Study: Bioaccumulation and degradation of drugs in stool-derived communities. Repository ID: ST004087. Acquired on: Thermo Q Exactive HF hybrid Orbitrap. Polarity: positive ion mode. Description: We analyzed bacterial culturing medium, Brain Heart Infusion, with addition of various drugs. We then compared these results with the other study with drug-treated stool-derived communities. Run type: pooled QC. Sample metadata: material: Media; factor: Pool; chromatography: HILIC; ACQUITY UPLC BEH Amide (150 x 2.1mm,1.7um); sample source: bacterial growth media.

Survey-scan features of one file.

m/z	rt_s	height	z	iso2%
323.1485	138	5.9e5	-	-
457.1965	138	3.5e6	-	-
130.0653	138	2.5e6	-	-
591.2907	138	1.5e6	1	-
545.1184	138	9.1e5	-	-
201.0890	138	9.0e5	-	-
114.8931	138	8.4e5	-	-
60.4990	138	6.1e5	-	-
325.9596	138	3.7e6	-	-
112.8960	138	3.4e6	-	-
282.0488	138	3.1e6	-	-
256.1679	138	2.3e6	-	-
124.9228	138	1.9e6	-	-
114.0916	138	1.8e6	-	-
244.0931	138	1.5e6	-	-
117.1025	138	1.3e6	-	-
112.0509	138	9.8e5	-	-
602.3660	138	8.2e5	-	-
394.2091	138	7.7e5	-	-
79.9902	138	7.1e5	-	-
290.8474	139	5.1e6	-	-
409.9210	139	3.6e6	-	-
206.8860	139	2.9e6	-	-
433.2448	139	2.3e6	-	-
404.1352	139	2.1e6	-	-
399.2604	139	2.1e6	-	-
252.0458	139	1.8e6	-	-
302.1501	139	1.6e6	-	-
437.2164	139	1.5e6	-	-
292.8454	139	1.3e6	-	-
403.1494	139	1.2e6	-	-
495.0100	139	1.2e6	-	-
471.2010	139	1.2e6	-	-
411.9190	139	1.1e6	-	-
345.1844	139	1.0e6	-	-
488.0967	139	9.9e5	-	-
249.1270	139	7.5e5	-	-
302.5201	139	6.3e5	-	-
377.0644	139	3.4e6	-	-
375.9367	139	3.3e6	-	-
427.2187	139	1.7e6	-	-
293.9734	139	1.6e6	-	-
465.1750	139	1.4e6	-	-
301.0951	139	1.1e6	-	-
132.5310	139	1.1e6	-	-
131.6752	139	9.3e5	-	-
75.0322	139	5.8e5	-	-
173.1286	140	2.4e6	-	-
459.8980	140	2.0e6	-	-
461.0253	140	1.4e6	-	-
280.8187	140	5.2e5	-	-
265.1120	140	3.2e6	-	-
524.3082	140	2.0e6	-	-
195.1607	140	1.6e6	-	-
242.1613	140	1.5e6	-	-
431.2322	140	1.5e6	-	-
87.0939	140	1.0e6	-	-
469.1884	140	8.7e5	-	-
526.8171	140	7.6e5	-	-
442.2661	140	6.3e5	-	-
562.2645	140	4.1e5	-	-
209.1285	140	2.1e6	-	-
305.0667	140	1.4e6	-	-
227.1522	140	9.1e5	-	-
679.8592	140	4.7e5	-	-
332.2182	141	1.4e6	-	-
548.3068	141	8.3e5	-	-
264.1112	141	7.5e5	-	-
391.2079	141	6.2e5	-	-
334.1793	141	5.1e5	-	-
89.0601	141	4.4e5	-	-
295.1654	141	2.4e6	-	-
196.0969	141	1.7e6	-	-
300.0418	141	1.6e6	-	-
618.2593	141	1.6e6	-	-
360.1919	141	1.4e6	-	-
230.1520	141	1.3e6	-	-
243.0603	141	1.0e6	-	-
359.2289	141	8.9e5	-	-
607.3817	141	8.0e5	-	-
569.7706	141	8.0e5	-	-
171.1129	141	7.4e5	-	-
669.3934	141	6.4e5	-	-
327.1426	141	6.2e5	-	-
656.2152	141	5.9e5	-	-
203.2232	142	4.8e6	1	-
69.0704	142	3.6e6	-	-
330.1662	142	3.1e6	-	-
233.0437	142	1.6e6	-	-
588.3510	142	1.5e6	-	-
550.7929	142	1.4e6	2	-
711.3607	142	1.1e6	2	-
239.1139	142	1.0e6	-	-
631.3459	142	9.7e5	-	-
370.1742	142	9.4e5	-	-
562.2900	142	7.7e5	-	-
397.1852	142	7.3e5	-	-
88.1126	142	6.4e5	-	-
213.1236	142	6.3e5	-	-
600.2468	142	6.3e5	-	-
340.1637	142	4.1e6	-	-
144.1020	142	3.0e6	-	-
182.0813	142	3.0e6	-	-
90.0554	142	2.5e6	-	-
461.2606	142	1.9e6	1	-
212.1394	142	1.8e6	-	-
160.0969	142	1.7e6	-	-
368.1222	142	1.5e6	-	-
270.1563	142	1.4e6	-	-
626.3084	142	4.3e5	-	-
322.1763	143	4.1e6	1	-
360.1324	143	2.6e6	-	-
356.1585	143	1.5e6	-	-
318.2027	143	1.4e6	-	-
358.1202	143	1.3e6	-	-
539.3194	143	9.6e5	-	-
102.0916	143	6.8e5	-	-
80.0500	143	6.2e5	-	-
366.2020	143	6.2e5	-	-
379.2075	143	6.0e5	-	-
751.3659	143	5.6e5	-	-
125.0712	143	4.9e5	-	-
343.2342	143	4.8e6	-	-
313.1278	143	3.8e6	-	-
320.1638	143	3.2e6	-	-
104.0709	143	2.2e6	-	-
346.2343	143	2.0e6	-	-
617.3292	143	1.9e6	-	-
275.1716	143	3.6e6	-	-
329.1822	143	3.6e6	-	-
326.2076	143	3.2e6	-	-
281.0650	143	1.4e6	-	-
249.1270	144	3.8e6	-	-
553.2987	144	3.7e6	-	-
821.4402	144	2.0e6	-	-
859.3951	144	1.4e6	-	-
462.3040	144	3.6e6	-	-
236.1626	144	1.5e6	-	-
118.4494	144	3.6e6	-	-
117.7252	144	3.0e6	-	-
371.1926	144	9.2e5	-	-
443.2866	145	3.2e6	-	-
140.0683	145	2.9e6	-	-
70.0657	145	2.8e6	-	-
527.3196	145	1.3e6	-	-
198.1237	145	1.1e6	-	-
62.0606	145	4.5e6	-	-
292.1657	145	3.2e6	-	-
181.0972	145	2.5e6	-	-
673.2962	145	1.9e6	-	-
88.1125	145	9.7e5	-	-
326.1478	146	3.7e6	-	-
600.2469	146	3.3e6	-	-
300.1919	146	1.9e6	-	-
614.3064	146	1.7e6	-	-
814.4561	146	1.4e6	-	-
371.2291	146	1.2e6	-	-
806.3941	146	1.2e6	-	-
208.1810	146	5.1e6	-	-
224.1396	146	2.4e6	-	-
518.2648	146	2.2e6	-	-
243.1090	146	2.0e6	-	-
510.3288	146	1.8e6	-	-
389.2397	146	1.5e6	-	-
429.2710	146	1.2e6	-	-
486.2931	146	1.1e6	-	-
610.3565	146	1.1e6	-	-
345.2133	146	1.1e6	-	-
419.7267	146	1.0e6	-	-
284.1970	146	9.9e5	-	-
148.0428	146	8.9e5	-	-
171.1493	146	7.1e5	-	-
877.4050	146	7.0e5	-	-
751.3672	146	6.9e5	-	-
213.1235	147	4.3e6	1	-
102.0553	147	4.0e6	-	-
135.0277	147	3.6e6	-	-
151.0580	147	3.3e6	-	-
276.1345	147	2.5e6	-	-
150.0914	147	2.5e6	-	-
747.3386	147	2.4e6	1	-
417.2136	147	2.0e6	-	-
141.0820	147	1.8e6	-	-
146.0812	147	1.7e6	-	-
254.1614	147	1.6e6	-	-
320.1620	147	1.6e6	-	-
87.0267	147	1.6e6	-	-
145.0973	147	1.3e6	-	-
61.0113	147	1.3e6	-	-
554.3339	147	1.1e6	-	-
157.1022	147	1.1e6	-	-
357.1772	147	1.1e6	-	-
150.0700	147	8.1e5	-	-
736.4306	147	8.1e5	-	-
241.1549	147	7.0e5	-	-
408.2251	147	5.4e5	-	-
506.2281	147	5.2e5	-	-
475.2560	147	4.2e5	-	-
133.0033	147	4.1e5	-	-
279.1341	147	4.8e6	1	-
